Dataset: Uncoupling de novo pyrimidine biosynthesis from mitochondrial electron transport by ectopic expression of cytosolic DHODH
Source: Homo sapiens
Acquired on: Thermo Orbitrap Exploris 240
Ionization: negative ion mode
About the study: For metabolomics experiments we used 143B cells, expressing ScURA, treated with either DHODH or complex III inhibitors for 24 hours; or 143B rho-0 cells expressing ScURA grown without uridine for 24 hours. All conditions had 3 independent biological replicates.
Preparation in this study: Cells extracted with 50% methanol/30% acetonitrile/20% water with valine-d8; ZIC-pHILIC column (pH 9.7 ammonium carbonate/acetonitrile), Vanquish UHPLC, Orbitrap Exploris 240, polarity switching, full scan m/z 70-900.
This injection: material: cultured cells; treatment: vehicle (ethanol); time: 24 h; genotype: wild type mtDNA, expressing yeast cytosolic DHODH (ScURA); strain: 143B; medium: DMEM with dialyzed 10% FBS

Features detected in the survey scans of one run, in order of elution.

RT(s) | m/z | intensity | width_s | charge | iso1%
73 | 339.253 | 4.6e5 | 14 | - | -
73 | 353.200 | 4.1e5 | 16 | - | -
73 | 255.224 | 3.9e5 | 6 | - | -
73 | 270.252 | 3.4e5 | 12 | - | -
73 | 385.140 | 1.9e5 | 10 | - | -
74 | 250.145 | 1.5e6 | 12 | 1 | 22
74 | 297.244 | 1.1e6 | 13 | - | -
74 | 388.155 | 7.3e5 | 12 | - | -
74 | 458.239 | 3.4e5 | 22 | - | -
74 | 242.221 | 2.9e5 | 16 | - | -
74 | 397.226 | 2.6e5 | 11 | - | -
74 | 323.186 | 1.4e5 | 6 | - | -
75 | 269.249 | 1.0e6 | 19 | - | -
75 | 269.212 | 7.4e5 | 16 | - | -
75 | 279.233 | 7.3e5 | 12 | - | -
75 | 253.217 | 5.4e5 | 20 | - | -
75 | 337.205 | 3.5e5 | 13 | - | -
75 | 293.212 | 3.3e5 | 12 | - | -
75 | 791.527 | 2.6e5 | 12 | - | -
75 | 277.144 | 2.5e5 | 14 | - | -
75 | 311.163 | 2.2e5 | 12 | - | -
76 | 209.085 | 8.7e5 | 8 | - | -
76 | 236.105 | 3.8e5 | 12 | - | -
76 | 315.254 | 3.1e5 | 14 | - | -
76 | 309.153 | 1.8e5 | 8 | - | -
76 | 480.309 | 1.8e5 | 16 | - | -
76 | 340.257 | 1.6e5 | 7 | - | -
77 | 241.217 | 1.4e6 | 15 | - | -
77 | 251.096 | 8.7e5 | 8 | - | -
77 | 239.129 | 8.5e5 | 11 | - | -
77 | 282.252 | 6.0e5 | 19 | - | -
77 | 226.862 | 5.6e5 | 41 | - | -
77 | 271.228 | 4.9e5 | 18 | - | -
77 | 185.155 | 4.0e5 | 10 | - | -
77 | 295.228 | 4.0e5 | 12 | - | -
77 | 223.028 | 4.0e5 | 16 | - | -
77 | 221.155 | 3.6e5 | 18 | - | -
77 | 299.202 | 3.5e5 | 10 | - | -
77 | 309.207 | 2.9e5 | 12 | - | -
77 | 231.175 | 2.3e5 | 9 | - | -
78 | 311.223 | 8.4e5 | 14 | 1 | 27
78 | 61.000 | 5.9e5 | 7 | - | -
78 | 299.259 | 4.6e5 | 16 | - | -
78 | 247.170 | 3.3e5 | 10 | - | -
78 | 235.065 | 2.6e5 | 6 | - | -
78 | 270.216 | 2.4e5 | 26 | - | -
78 | 168.989 | 2.3e5 | 8 | - | -
78 | 251.165 | 2.3e5 | 9 | - | -
78 | 238.072 | 2.2e5 | 7 | - | -
78 | 497.167 | 1.4e5 | 5 | - | -
79 | 279.160 | 7.9e5 | 8 | - | -
79 | 327.218 | 7.8e5 | 10 | - | -
79 | 269.139 | 7.4e5 | 9 | - | -
79 | 311.186 | 6.7e5 | 9 | - | -
79 | 315.197 | 4.7e5 | 14 | - | -
79 | 275.165 | 4.6e5 | 15 | - | -
79 | 241.072 | 4.3e5 | 9 | - | -
79 | 599.320 | 2.8e5 | 14 | - | -
79 | 307.155 | 2.6e5 | 13 | - | -
79 | 355.248 | 2.5e5 | 5 | - | -
79 | 209.155 | 2.3e5 | 12 | - | -
79 | 385.223 | 1.7e5 | 7 | - | -
80 | 171.139 | 1.5e6 | 10 | 1 | 14
80 | 309.170 | 1.5e6 | 9 | 1 | 17
80 | 291.160 | 7.0e5 | 10 | - | -
80 | 253.145 | 5.6e5 | 9 | - | -
80 | 528.273 | 5.2e5 | 10 | - | -
80 | 313.238 | 4.3e5 | 13 | - | -
80 | 478.293 | 3.7e5 | 19 | - | -
80 | 241.145 | 3.1e5 | 10 | - | -
80 | 597.304 | 2.9e5 | 9 | - | -
80 | 224.056 | 2.8e5 | 9 | - | -
80 | 311.150 | 2.7e5 | 20 | - | -
80 | 220.147 | 2.7e5 | 7 | - | -
80 | 411.238 | 2.5e5 | 18 | - | -
80 | 280.265 | 2.4e5 | 16 | - | -
80 | 343.170 | 2.3e5 | 8 | - | -
80 | 409.222 | 2.1e5 | 14 | - | -
80 | 341.160 | 1.6e5 | 7 | - | -
81 | 582.341 | 8.1e5 | 18 | 1 | 26
81 | 239.060 | 7.4e5 | 15 | - | -
81 | 253.123 | 5.3e5 | 8 | - | -
81 | 213.186 | 4.3e5 | 12 | - | -
81 | 313.181 | 3.4e5 | 8 | - | -
81 | 249.078 | 2.6e5 | 9 | - | -
81 | 299.026 | 2.5e5 | 30 | - | -
81 | 301.072 | 2.5e5 | 12 | - | -
81 | 385.165 | 2.3e5 | 17 | - | -
81 | 389.158 | 2.3e5 | 12 | - | -
81 | 325.202 | 2.0e5 | 8 | - | -
81 | 552.273 | 1.3e5 | 7 | - | -
82 | 393.228 | 9.7e5 | 21 | - | -
82 | 522.283 | 6.6e5 | 11 | - | -
82 | 265.108 | 4.9e5 | 19 | - | -
82 | 213.150 | 4.0e5 | 10 | - | -
82 | 223.134 | 3.0e5 | 21 | - | -
83 | 233.155 | 1.1e6 | 20 | 1 | 22
83 | 265.181 | 5.4e5 | 11 | - | -
83 | 327.181 | 4.1e5 | 21 | - | -
83 | 296.259 | 3.3e5 | 19 | - | -
84 | 205.160 | 1.5e6 | 18 | - | -
84 | 556.325 | 9.0e5 | 17 | - | -
84 | 60.987 | 5.2e5 | 10 | - | -
84 | 199.134 | 3.7e5 | 8 | - | -
84 | 315.290 | 3.7e5 | 19 | - | -
84 | 500.278 | 3.1e5 | 18 | - | -
84 | 74.007 | 3.0e5 | 8 | - | -
84 | 317.212 | 2.8e5 | 7 | - | -
84 | 235.170 | 2.3e5 | 12 | - | -
84 | 328.221 | 2.0e5 | 10 | - | -
84 | 294.244 | 2.0e5 | 19 | - | -
84 | 498.289 | 1.7e5 | 10 | - | -
84 | 667.190 | 7.8e5 | 7 | 1 | 36
84 | 329.176 | 2.2e5 | 7 | - | -
84 | 542.346 | 1.6e5 | 9 | - | -
85 | 143.108 | 6.7e5 | 8 | - | -
85 | 417.073 | 3.1e5 | 9 | - | -
85 | 673.280 | 2.1e5 | 6 | - | -
85 | 177.092 | 1.8e5 | 14 | - | -
86 | 339.181 | 1.5e6 | 12 | 1 | 25
86 | 199.043 | 7.7e5 | 7 | - | -
86 | 194.045 | 6.7e5 | 8 | - | -
86 | 396.086 | 4.9e5 | 8 | - | -
86 | 584.357 | 4.2e5 | 20 | - | -
86 | 211.134 | 3.4e5 | 20 | - | -
86 | 389.127 | 2.9e5 | 5 | - | -
86 | 225.080 | 2.8e5 | 6 | - | -
86 | 153.092 | 2.7e5 | 11 | - | -
86 | 239.093 | 1.8e5 | 11 | - | -
87 | 163.062 | 6.6e5 | 12 | - | -
87 | 221.118 | 6.2e5 | 6 | - | -
87 | 185.118 | 5.2e5 | 10 | - | -
87 | 237.113 | 3.6e5 | 9 | - | -
87 | 243.171 | 2.8e5 | 6 | - | -
87 | 402.176 | 2.5e5 | 9 | - | -
87 | 291.097 | 1.5e5 | 8 | - | -
88 | 335.223 | 2.8e5 | 7 | - | -
88 | 557.329 | 2.8e5 | 6 | - | -
88 | 178.903 | 1.6e5 | 11 | - | -
89 | 219.103 | 3.5e5 | 15 | - | -
89 | 209.013 | 3.2e5 | 6 | - | -
89 | 212.075 | 3.0e5 | 11 | - | -
89 | 129.092 | 2.9e5 | 8 | - | -
89 | 583.345 | 2.3e5 | 5 | - | -
89 | 201.113 | 2.3e5 | 19 | - | -
89 | 206.163 | 2.1e5 | 18 | - | -
89 | 170.997 | 1.5e5 | 6 | - | -
90 | 373.129 | 1.5e6 | 10 | 1 | 28
90 | 225.113 | 3.0e5 | 8 | - | -
90 | 227.129 | 2.8e5 | 9 | - | -
90 | 361.165 | 2.6e5 | 6 | - | -
90 | 331.082 | 2.1e5 | 7 | - | -
90 | 195.030 | 2.1e5 | 5 | - | -
90 | 197.118 | 2.0e5 | 9 | - | -
90 | 494.325 | 1.8e5 | 10 | - | -
91 | 129.056 | 9.2e5 | 3 | - | -
91 | 175.098 | 7.3e5 | 6 | - | -
91 | 205.108 | 3.4e5 | 5 | - | -
91 | 87.009 | 2.6e5 | 25 | - | -
91 | 194.082 | 2.1e5 | 8 | - | -
91 | 349.201 | 2.0e5 | 14 | - | -
91 | 285.271 | 1.7e5 | 6 | - | -
92 | 187.007 | 3.3e5 | 4 | - | -
92 | 187.134 | 2.4e5 | 13 | - | -
93 | 309.171 | 9.2e5 | 4 | - | -
93 | 173.118 | 8.5e5 | 4 | - | -
93 | 157.087 | 7.5e5 | 6 | - | -
93 | 243.124 | 5.7e5 | 4 | - | -
93 | 183.103 | 5.7e5 | 5 | - | -
93 | 187.098 | 5.5e5 | 4 | - | -
93 | 115.076 | 5.4e5 | 5 | - | -
93 | 199.098 | 4.7e5 | 6 | - | -
93 | 185.082 | 4.4e5 | 8 | - | -
93 | 207.012 | 4.3e5 | 5 | - | -
93 | 143.071 | 3.9e5 | 6 | - | -
93 | 131.071 | 3.9e5 | 6 | - | -
93 | 169.087 | 3.7e5 | 8 | - | -
93 | 155.071 | 3.2e5 | 6 | - | -
93 | 238.128 | 2.9e5 | 16 | - | -
93 | 257.139 | 2.4e5 | 17 | - | -
94 | 171.066 | 3.0e5 | 10 | - | -
94 | 115.004 | 2.3e5 | 8 | - | -
94 | 227.092 | 2.1e5 | 10 | - | -
95 | 307.112 | 1.1e6 | 4 | - | -
95 | 89.043 | 3.8e5 | 17 | - | -
95 | 283.119 | 3.7e5 | 4 | - | -
95 | 188.093 | 2.9e5 | 11 | - | -
95 | 187.061 | 2.4e5 | 7 | - | -
96 | 184.961 | 2.7e5 | 21 | - | -
96 | 178.903 | 2.1e5 | 26 | - | -
97 | 87.045 | 3.2e5 | 13 | - | -
97 | 199.000 | 2.4e5 | 25 | - | -
97 | 259.119 | 1.7e5 | 9 | - | -
97 | 61.006 | 1.6e5 | 14 | - | -
97 | 237.134 | 1.3e5 | 9 | - | -
98 | 89.024 | 4.5e5 | 20 | - | -
98 | 85.030 | 3.2e5 | 25 | - | -
98 | 86.000 | 1.7e5 | 6 | - | -
99 | 437.214 | 6.1e5 | 7 | - | -
99 | 262.067 | 1.8e5 | 4 | - | -
100 | 353.048 | 1.4e6 | 16 | 1 | 30
100 | 281.099 | 5.7e5 | 8 | - | -
100 | 174.957 | 5.1e5 | 15 | - | -
100 | 183.066 | 5.1e5 | 13 | - | -
100 | 121.030 | 3.6e5 | 15 | - | -
100 | 240.085 | 3.4e5 | 8 | - | -
102 | 159.066 | 1.9e5 | 6 | - | -
103 | 80.965 | 4.6e5 | 24 | - | -
103 | 375.030 | 1.9e5 | 10 | - | -
104 | 162.960 | 2.4e5 | 30 | - | -
104 | 116.929 | 1.5e5 | 19 | - | -
106 | 91.022 | 8.4e5 | 81 | - | -
107 | 170.997 | 2.6e5 | 17 | - | -
107 | 93.035 | 1.5e5 | 10 | - | -
108 | 60.999 | 5.8e5 | 8 | - | -
108 | 249.023 | 4.4e5 | 13 | - | -
108 | 169.098 | 3.0e5 | 21 | - | -
109 | 74.025 | 1.6e5 | 16 | - | -
110 | 73.030 | 6.5e5 | 46 | - | -
110 | 60.986 | 5.9e5 | 10 | - | -
111 | 61.000 | 7.4e5 | 8 | - | -
111 | 185.155 | 2.1e5 | 12 | - | -
111 | 290.029 | 3.1e5 | 17 | - | -
111 | 71.014 | 1.5e5 | 11 | - | -
113 | 269.249 | 1.8e5 | 26 | - | -
114 | 206.047 | 4.0e5 | 28 | - | -
114 | 312.011 | 2.8e5 | 29 | - | -
115 | 122.968 | 1.9e5 | 36 | - | -
115 | 281.161 | 1.9e5 | 16 | - | -
115 | 71.014 | 1.6e5 | 9 | - | -
115 | 204.913 | 1.5e5 | 9 | - | -
117 | 168.050 | 2.1e5 | 21 | - | -
118 | 60.987 | 5.7e5 | 5 | - | -
118 | 188.939 | 2.4e5 | 16 | - | -
118 | 103.999 | 1.3e5 | 14 | - | -
119 | 228.932 | 3.2e5 | 22 | - | -
120 | 199.134 | 1.6e5 | 10 | - | -
120 | 80.012 | 1.5e5 | 9 | - | -
121 | 89.043 | 3.1e5 | 18 | - | -
121 | 100.986 | 2.4e5 | 54 | - | -
121 | 206.950 | 1.4e5 | 17 | - | -
123 | 131.071 | 1.5e5 | 8 | - | -
124 | 75.018 | 1.2e5 | 17 | - | -
125 | 166.994 | 1.6e5 | 12 | - | -
126 | 60.981 | 1.7e5 | 13 | - | -
127 | 185.118 | 2.6e5 | 6 | - | -
127 | 199.000 | 3.0e5 | 11 | - | -
127 | 339.199 | 1.6e5 | 10 | - | -
127 | 71.014 | 1.6e5 | 10 | - | -
127 | 75.000 | 1.4e5 | 8 | - | -
128 | 281.249 | 2.6e5 | 53 | - | -
128 | 185.155 | 2.3e5 | 14 | - | -
129 | 184.961 | 4.0e5 | 16 | - | -
130 | 226.863 | 4.8e5 | 17 | - | -
132 | 98.949 | 3.3e5 | 7 | - | -
133 | 271.228 | 2.0e5 | 15 | - | -
134 | 128.997 | 3.5e5 | 36 | - | -
134 | 165.041 | 2.0e5 | 32 | - | -
136 | 167.058 | 2.1e5 | 16 | - | -
136 | 309.171 | 1.6e5 | 9 | - | -
137 | 237.134 | 2.0e5 | 26 | - | -
137 | 239.060 | 2.0e5 | 14 | - | -
137 | 199.134 | 1.5e5 | 9 | - | -
138 | 213.186 | 1.3e5 | 11 | - | -
139 | 115.004 | 3.1e5 | 33 | - | -
139 | 108.996 | 1.8e5 | 23 | - | -
140 | 293.176 | 4.7e5 | 19 | - | -
140 | 281.161 | 1.8e5 | 19 | - | -
141 | 221.155 | 2.0e5 | 26 | - | -
142 | 166.994 | 2.1e5 | 19 | - | -
142 | 269.249 | 1.9e5 | 22 | - | -
143 | 112.986 | 8.0e5 | 115 | - | -
143 | 157.123 | 5.4e5 | 13 | - | -
144 | 226.864 | 4.0e5 | 8 | - | -
144 | 299.027 | 9.9e4 | 7 | - | -
144 | 143.108 | 2.1e5 | 35 | - | -
145 | 294.179 | 1.5e5 | 10 | - | -
146 | 311.169 | 3.7e5 | 17 | - | -
147 | 325.184 | 3.6e5 | 15 | - | -
147 | 71.014 | 2.0e5 | 15 | - | -
147 | 297.153 | 1.7e5 | 6 | - | -
148 | 239.140 | 5.1e5 | 18 | - | -
148 | 235.121 | 3.8e5 | 18 | - | -
148 | 157.087 | 2.7e5 | 30 | - | -
148 | 339.199 | 2.6e5 | 16 | - | -
148 | 297.244 | 2.3e5 | 69 | - | -
148 | 223.028 | 1.5e5 | 5 | - | -
149 | 454.317 | 8.4e5 | 5 | 1 | 26
149 | 375.030 | 6.3e5 | 5 | - | -
149 | 138.020 | 3.0e5 | 10 | - | -
149 | 248.080 | 2.2e5 | 7 | - | -
149 | 154.087 | 2.2e5 | 11 | - | -
149 | 167.058 | 1.7e5 | 19 | - | -
149 | 162.982 | 1.7e5 | 8 | - | -
150 | 176.021 | 1.5e6 | 3 | - | -
150 | 171.103 | 6.4e5 | 5 | - | -
150 | 171.066 | 5.0e5 | 4 | - | -
150 | 185.082 | 4.5e5 | 4 | - | -
150 | 309.171 | 4.2e5 | 6 | - | -
150 | 199.061 | 4.0e5 | 7 | - | -
150 | 201.077 | 3.3e5 | 7 | - | -
150 | 169.087 | 2.9e5 | 7 | - | -
150 | 127.040 | 2.4e5 | 4 | - | -
151 | 454.111 | 1.3e6 | 4 | - | -
151 | 85.030 | 1.1e6 | 4 | - | -
151 | 60.986 | 4.4e5 | 7 | - | -
151 | 173.082 | 4.2e5 | 4 | - | -
151 | 143.071 | 4.2e5 | 7 | - | -
151 | 193.051 | 3.0e5 | 7 | - | -
151 | 159.066 | 2.5e5 | 4 | - | -
151 | 143.035 | 2.2e5 | 5 | - | -
152 | 102.056 | 1.0e5 | 7 | - | -
154 | 60.999 | 5.7e5 | 11 | - | -
155 | 103.040 | 2.4e5 | 11 | - | -
156 | 60.986 | 6.5e5 | 15 | - | -
156 | 96.970 | 3.4e5 | 18 | - | -
156 | 126.953 | 1.9e5 | 4 | - | -
157 | 235.121 | 2.6e5 | 11 | - | -
157 | 201.088 | 2.4e5 | 7 | - | -
158 | 192.034 | 2.7e5 | 10 | - | -
159 | 426.286 | 1.5e6 | 30 | - | -
159 | 213.012 | 2.4e5 | 8 | - | -
159 | 116.929 | 1.6e5 | 7 | - | -
159 | 269.249 | 1.4e5 | 5 | - | -
159 | 206.047 | 2.9e5 | 10 | - | -
159 | 178.903 | 1.6e5 | 7 | - | -
159 | 82.030 | 1.1e5 | 7 | - | -
160 | 100.986 | 2.7e5 | 63 | - | -
160 | 60.981 | 1.8e5 | 35 | - | -
160 | 213.150 | 1.3e5 | 13 | - | -
161 | 215.129 | 1.4e5 | 14 | - | -
161 | 102.056 | 1.4e5 | 7 | - | -
161 | 168.050 | 1.3e5 | 7 | - | -
163 | 185.082 | 1.4e5 | 8 | - | -
164 | 236.060 | 1.5e5 | 7 | - | -
166 | 60.999 | 6.7e5 | 4 | - | -
166 | 262.067 | 3.4e5 | 21 | - | -
166 | 166.994 | 1.6e5 | 17 | - | -
167 | 61.001 | 5.5e5 | 6 | - | -
168 | 439.219 | 2.4e5 | 8 | - | -
168 | 115.076 | 2.1e5 | 32 | - | -
169 | 303.081 | 4.1e5 | 12 | - | -
169 | 456.235 | 2.9e5 | 6 | - | -
170 | 240.085 | 1.2e6 | 15 | - | -
170 | 459.195 | 1.2e6 | 10 | 1 | 21
170 | 60.009 | 3.1e5 | 35 | - | -
170 | 316.080 | 1.6e5 | 15 | - | -
171 | 281.099 | 9.3e5 | 14 | - | -
171 | 60.987 | 6.1e5 | 4 | - | -
171 | 88.040 | 5.8e5 | 9 | - | -
171 | 522.220 | 3.4e5 | 9 | - | -
171 | 130.051 | 3.2e5 | 16 | - | -
171 | 303.110 | 2.7e5 | 13 | - | -
171 | 165.041 | 2.6e5 | 36 | - | -
171 | 103.999 | 2.2e5 | 6 | - | -
171 | 481.177 | 2.0e5 | 14 | - | -
172 | 218.110 | 2.2e5 | 7 | - | -
172 | 429.191 | 5.2e5 | 16 | - | -
172 | 60.986 | 4.7e5 | 7 | - | -
172 | 255.237 | 1.7e5 | 7 | - | -
173 | 260.123 | 2.8e5 | 7 | - | -
174 | 164.002 | 2.4e5 | 11 | - | -
174 | 269.249 | 1.7e5 | 27 | - | -
176 | 259.120 | 1.1e6 | 16 | - | -
176 | 73.030 | 6.8e5 | 34 | - | -
176 | 61.000 | 6.2e5 | 4 | - | -
176 | 143.108 | 1.7e5 | 13 | - | -
177 | 226.864 | 3.8e5 | 7 | - | -
180 | 167.058 | 1.8e5 | 21 | - | -
180 | 325.092 | 1.5e5 | 6 | - | -
182 | 131.071 | 1.9e5 | 20 | - | -
183 | 199.134 | 1.7e5 | 16 | - | -
183 | 178.903 | 1.6e5 | 15 | - | -
184 | 339.199 | 1.6e5 | 10 | - | -
185 | 197.097 | 1.1e5 | 7 | - | -
186 | 121.029 | 1.4e5 | 8 | - | -
186 | 641.090 | 1.4e5 | 9 | - | -
186 | 203.104 | 1.3e5 | 5 | - | -
187 | 228.127 | 6.7e5 | 21 | 1 | 21
187 | 168.050 | 1.5e5 | 13 | - | -
187 | 206.047 | 2.9e5 | 14 | - | -
188 | 82.954 | 6.2e5 | 7 | - | -
188 | 190.072 | 3.7e5 | 14 | - | -
188 | 229.135 | 2.2e5 | 20 | - | -
188 | 213.150 | 1.8e5 | 21 | - | -
188 | 281.161 | 1.2e5 | 12 | - | -
190 | 325.184 | 3.0e5 | 23 | - | -
190 | 373.083 | 2.9e5 | 22 | - | -
190 | 238.128 | 1.8e5 | 45 | - | -
191 | 226.865 | 3.2e5 | 9 | - | -
191 | 115.004 | 2.0e5 | 24 | - | -
192 | 160.062 | 3.1e5 | 19 | - | -
192 | 185.118 | 2.5e5 | 22 | - | -
192 | 311.169 | 2.3e5 | 9 | - | -
192 | 146.966 | 1.6e5 | 9 | - | -
195 | 61.000 | 5.9e5 | 10 | - | -
195 | 167.035 | 5.3e5 | 10 | - | -
196 | 181.051 | 1.2e6 | 13 | - | -
196 | 178.903 | 1.6e5 | 10 | - | -
197 | 143.108 | 2.2e5 | 12 | - | -
